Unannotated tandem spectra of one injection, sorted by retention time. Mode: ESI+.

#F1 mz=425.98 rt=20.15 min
ProductMz	rel. int.
406.60	100
389.34	37
368.16	39
322.25	21
313.80	64
154.20	47

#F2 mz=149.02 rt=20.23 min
ProductMz	rel. int.
149.10	9
134.50	32
132.37	6
122.24	7
116.64	100
84.60	14

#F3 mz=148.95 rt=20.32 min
ProductMz	rel. int.
134.59	24
133.59	9
116.67	100
115.99	18
101.78	8
100.46	10
87.86	4

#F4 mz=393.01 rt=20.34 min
ProductMz	rel. int.
279.72	72
278.87	23
261.49	15
260.37	12
168.64	5
167.73	26
166.82	47
163.00	5
150.99	4
150.02	66
148.96	100

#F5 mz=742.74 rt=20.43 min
ProductMz	rel. int.
724.46	35
683.58	36
661.84	41
660.40	12
656.91	85
653.62	24
646.78	55
631.94	100
630.03	26
628.97	16
586.14	85
550.66	47
525.34	5
443.19	28
269.19	31
227.03	40
220.75	60

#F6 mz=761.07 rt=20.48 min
ProductMz	rel. int.
505.83	9
504.71	71
503.83	23
502.86	25
430.81	50
429.87	20
428.96	28
416.81	16
414.96	12
374.48	11
360.54	28
359.66	15
358.66	36
357.80	8
344.54	16
327.16	12
314.65	24
313.60	14
312.69	29
300.64	76
299.54	59
298.62	100
297.73	7
294.72	8
283.47	23
282.47	22
281.01	27
266.96	8

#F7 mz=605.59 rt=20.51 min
ProductMz	rel. int.
605.23	4
595.94	25
595.02	100
549.29	77
514.04	10
506.62	7
493.27	90
482.93	21
478.45	8
477.63	4
476.10	8
464.25	17
446.92	15
440.39	7
436.80	5
425.75	26
417.50	8
387.93	7
371.94	9
369.80	15
362.45	5
354.11	4
352.47	6
318.33	12
313.67	5
278.69	13
273.61	5
250.61	7

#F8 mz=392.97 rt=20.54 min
ProductMz	rel. int.
280.82	5
279.76	65
278.62	33
261.25	19
180.72	6
167.77	29
166.76	45
150.98	6
150.03	60
149.03	100
112.71	8

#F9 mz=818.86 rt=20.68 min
ProductMz	rel. int.
802.13	50
800.90	36
800.08	6
774.20	31
772.49	21
758.56	22
751.49	4
698.36	15
689.03	100
672.55	54
669.68	39
665.43	6
603.65	15
549.14	23
475.21	7
428.82	14
402.38	40

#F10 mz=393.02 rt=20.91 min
ProductMz	rel. int.
280.91	9
279.81	51
278.81	41
261.48	11
260.47	11
180.61	4
167.80	34
166.74	46
163.01	5
150.00	41
149.02	100

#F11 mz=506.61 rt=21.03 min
ProductMz	rel. int.
504.66	34
491.70	100
488.33	25
471.13	5
443.95	16
426.43	21
418.14	9
410.83	84
392.65	25
382.59	8
378.96	36
350.19	74
348.95	42
335.64	19
296.36	7
227.09	12

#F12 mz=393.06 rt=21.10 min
ProductMz	rel. int.
280.71	8
279.71	50
278.75	25
261.69	13
260.73	11
167.75	28
166.74	45
163.14	6
151.04	4
150.00	42
149.01	100

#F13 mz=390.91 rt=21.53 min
ProductMz	rel. int.
278.72	64
260.43	19
166.75	51
148.99	100

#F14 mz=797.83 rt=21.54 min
ProductMz	rel. int.
788.66	75
777.35	30
761.34	56
751.69	61
705.23	30
695.08	45
666.06	100
656.32	14
640.31	13
573.75	27
554.18	70
503.40	38

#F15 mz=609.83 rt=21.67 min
ProductMz	rel. int.
576.53	5
386.60	28
370.93	11
354.81	100
298.65	31
284.72	42
282.78	4
268.90	13
266.93	7
238.51	7

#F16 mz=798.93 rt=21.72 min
ProductMz	rel. int.
798.67	23
736.43	46
685.20	51
614.71	100
610.96	93
473.00	41
303.02	67

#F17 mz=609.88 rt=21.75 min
ProductMz	rel. int.
386.42	20
370.70	8
354.84	100
312.72	4
298.57	21
284.72	34
268.90	6
266.94	5

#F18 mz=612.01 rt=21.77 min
ProductMz	rel. int.
609.16	6
420.15	6
388.55	26
387.71	21
386.69	34
380.63	6
373.58	7
372.32	9
356.82	90
355.83	73
354.88	100
300.48	22
299.57	6
298.61	18
286.76	21
285.78	22
284.82	50
280.96	6
270.74	6
269.84	7
268.86	14
266.95	10
252.43	4
238.59	7

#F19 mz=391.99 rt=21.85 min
ProductMz	rel. int.
279.79	5
278.74	81
260.40	17
180.76	6
166.78	58
162.99	6
149.99	4
148.99	100

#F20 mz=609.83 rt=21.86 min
ProductMz	rel. int.
414.84	5
386.47	32
370.76	6
354.88	100
312.71	6
298.68	32
284.77	27
269.01	7
267.06	7
238.64	10

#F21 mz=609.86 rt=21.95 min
ProductMz	rel. int.
386.27	24
370.73	7
354.85	100
298.60	26
284.72	34
268.96	8
266.87	7
238.68	5

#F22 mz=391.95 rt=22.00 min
ProductMz	rel. int.
278.71	64
260.53	14
180.71	7
166.76	50
148.99	100

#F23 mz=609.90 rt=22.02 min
ProductMz	rel. int.
488.85	4
386.58	20
385.93	5
354.86	100
298.65	23
284.72	21
268.95	11
267.01	5
238.49	7

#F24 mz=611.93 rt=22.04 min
ProductMz	rel. int.
489.65	4
415.86	5
388.62	7
387.51	31
386.53	22
371.65	6
356.80	23
355.82	98
354.85	100
312.39	5
300.71	6
299.63	27
298.55	22
285.79	24
284.72	38
284.05	5
268.91	6
266.93	4
238.55	8
220.85	4

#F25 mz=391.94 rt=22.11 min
ProductMz	rel. int.
278.75	67
260.43	13
180.53	4
166.78	46
162.97	5
149.00	100

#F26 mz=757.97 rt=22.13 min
ProductMz	rel. int.
718.35	15
691.01	9
662.49	15
617.19	20
549.79	12
546.57	10
502.87	58
496.63	29
445.21	13
428.87	38
414.81	12
400.22	12
393.10	32
383.55	9
372.72	10
366.31	38
358.36	26
357.12	12
354.61	19
312.82	48
298.55	100
297.05	10
282.87	18
281.06	44
266.67	21
264.78	16
238.72	14
220.88	9

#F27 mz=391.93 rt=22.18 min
ProductMz	rel. int.
278.73	75
260.47	17
180.71	5
166.75	51
163.04	5
149.03	100

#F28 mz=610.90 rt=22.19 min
ProductMz	rel. int.
387.61	7
386.41	23
371.94	5
370.82	7
355.87	21
354.89	100
299.70	7
298.62	25
284.76	30
282.57	5
268.90	8
266.86	10

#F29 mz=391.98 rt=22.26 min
ProductMz	rel. int.
279.75	4
278.71	56
260.46	14
180.76	6
166.74	49
150.08	4
148.99	100

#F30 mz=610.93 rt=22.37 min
ProductMz	rel. int.
386.40	22
372.52	5
370.73	4
355.87	11
354.87	100
299.83	5
298.63	14
285.70	5
284.76	35
284.00	5
268.96	10
266.95	8
238.40	4

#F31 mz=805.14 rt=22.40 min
ProductMz	rel. int.
787.09	5
773.55	4
759.48	5
685.38	6
624.42	5
622.74	5
610.63	13
541.75	4
432.26	5
414.08	86
413.06	100

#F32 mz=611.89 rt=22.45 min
ProductMz	rel. int.
489.69	5
387.53	21
386.52	19
371.72	6
356.85	17
355.84	100
354.85	78
299.64	18
298.73	21
285.77	20
284.69	25
283.81	5
269.06	10
267.96	7

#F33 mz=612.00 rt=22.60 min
ProductMz	rel. int.
388.58	5
387.64	24
386.49	24
385.60	6
372.81	5
371.84	6
356.87	45
355.85	100
354.84	85
314.90	4
300.65	7
299.74	13
298.62	19
286.61	5
285.70	28
284.71	32
270.08	7
268.75	11
266.90	9
252.74	4
238.80	5

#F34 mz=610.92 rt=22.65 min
ProductMz	rel. int.
576.72	5
387.41	8
386.65	17
385.90	8
370.91	5
355.85	30
354.78	100
298.54	23
285.70	5
284.68	28
268.92	7
266.94	5

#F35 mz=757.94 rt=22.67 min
ProductMz	rel. int.
721.42	68
708.25	22
692.19	16
690.37	26
676.37	62
673.19	33
645.33	47
583.17	29
564.08	79
550.53	16
533.03	18
507.18	23
502.88	97
428.72	89
414.95	38
387.01	28
372.51	88
358.67	57
357.64	17
344.31	18
312.69	73
298.70	100
284.66	55
282.85	43
281.20	77
266.99	52
266.30	35
254.76	30

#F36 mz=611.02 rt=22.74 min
ProductMz	rel. int.
414.89	5
387.47	11
386.47	26
372.63	4
370.83	7
355.85	41
354.89	100
299.61	9
298.71	24
285.80	5
284.71	31
268.92	6
266.92	8
238.56	6

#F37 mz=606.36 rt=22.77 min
ProductMz	rel. int.
597.03	14
595.99	31
595.02	87
574.06	6
565.38	7
552.60	7
550.13	41
549.50	100
514.87	6
507.72	13
498.44	10
493.73	60
493.00	69
483.83	25
482.90	21
478.07	14
477.36	18
465.31	28
464.13	10
426.48	66
425.38	26
411.61	7
380.09	9
370.62	48
369.47	43
367.25	28
363.66	41
362.88	18

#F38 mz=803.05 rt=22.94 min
ProductMz	rel. int.
789.41	15
757.86	38
745.31	6
733.70	30
713.26	29
707.29	19
700.99	18
685.45	5
683.07	35
674.38	4
658.91	48
631.06	17
613.58	16
584.84	27
518.11	100
475.35	24

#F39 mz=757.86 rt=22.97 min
ProductMz	rel. int.
757.67	9
725.15	31
704.07	46
676.38	38
675.70	100
674.35	21
659.63	28
644.13	23
613.40	79
601.11	28
594.46	11
552.38	37
528.47	37
502.90	59
414.81	73
398.47	7
387.58	63
386.46	20
385.07	34
356.11	28
355.07	11
341.17	55
325.00	92
298.79	71
297.13	62
238.35	8

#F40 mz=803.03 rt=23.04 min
ProductMz	rel. int.
801.48	21
773.21	100
738.47	9
734.65	16
729.12	35
720.21	25
533.51	100
470.60	13
441.25	53
411.40	18
382.69	36

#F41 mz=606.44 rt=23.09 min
ProductMz	rel. int.
597.08	9
596.08	36
595.47	35
594.81	52
550.41	10
549.70	70
542.56	5
533.42	17
531.00	6
524.57	7
493.73	100
484.74	6
483.04	8
465.27	7
459.70	5
441.22	6
426.52	24
425.33	14
410.62	14
385.30	7
370.50	5
361.84	18
334.33	12
314.46	16

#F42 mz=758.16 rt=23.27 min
ProductMz	rel. int.
758.39	7
695.14	23
677.84	8
675.59	10
672.33	11
661.13	10
651.59	12
645.20	100
605.99	13
597.58	17
550.13	6
506.28	9
502.91	16
496.97	26
446.15	8
428.85	38
386.50	8
383.29	15
372.90	15
370.61	10
358.47	32
356.12	11
325.23	17
312.47	42
298.68	27
280.87	31
266.66	33
264.99	8

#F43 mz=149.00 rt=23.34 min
ProductMz	rel. int.
134.58	25
129.81	9
121.88	6
116.65	100
116.01	10
101.85	12
86.73	5
73.66	8

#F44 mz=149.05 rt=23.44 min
ProductMz	rel. int.
134.48	17
129.86	6
120.63	24
116.58	100
101.93	8

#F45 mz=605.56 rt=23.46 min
ProductMz	rel. int.
596.14	16
595.02	100
549.32	59
493.27	36
482.96	6
437.04	9
425.83	38
424.42	4
418.67	7
417.67	4
410.02	8
385.49	6
370.57	5
369.50	23
313.71	9

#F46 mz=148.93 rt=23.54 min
ProductMz	rel. int.
134.31	31
120.94	43
116.71	100
101.90	8

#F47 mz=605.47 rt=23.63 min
ProductMz	rel. int.
596.00	17
595.01	100
549.22	41
493.25	47
483.04	5
425.83	40
424.49	5
369.57	14
352.37	4
313.50	7

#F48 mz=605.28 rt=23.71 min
ProductMz	rel. int.
596.11	5
595.04	100
549.13	43
496.41	9
493.06	76
482.86	12
439.51	8
437.00	12
425.61	43
418.08	5
410.07	6
379.00	5
369.67	17
306.61	4
250.60	10

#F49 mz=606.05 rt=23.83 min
ProductMz	rel. int.
596.06	15
595.03	100
549.36	61
514.15	6
493.23	76
484.01	7
482.93	16
441.05	5
437.16	13
426.40	15
425.71	26
410.16	5
380.79	7
370.52	12
369.63	15
353.78	4
313.57	10
306.62	5
278.91	8
258.24	7

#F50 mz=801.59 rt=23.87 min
ProductMz	rel. int.
801.57	50
800.02	26
738.47	5
685.64	72
589.59	100
571.61	14
413.13	14

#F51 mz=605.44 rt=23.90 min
ProductMz	rel. int.
596.05	14
595.03	100
549.37	56
514.09	7
493.00	58
482.94	22
447.18	4
426.26	9
425.58	29
424.68	5
418.47	7
417.37	9
384.07	4
380.16	4
378.93	5
370.90	5
370.29	10
369.57	17
362.61	6
361.91	5
329.10	5
313.53	15

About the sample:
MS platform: LCQ Advantage
Preparation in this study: Culture extracts fractionated into seven fractions (A-G), each run in triplicate; LC-MS/MS on an LCQ Advantage ion trap.
Run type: medium control
Treatment: untreated
Dataset: Biofilm inhibitor taurolithocholic acid alters colony morphology, specialized metabolism, and virulence of Pseudomonas aeruginosa
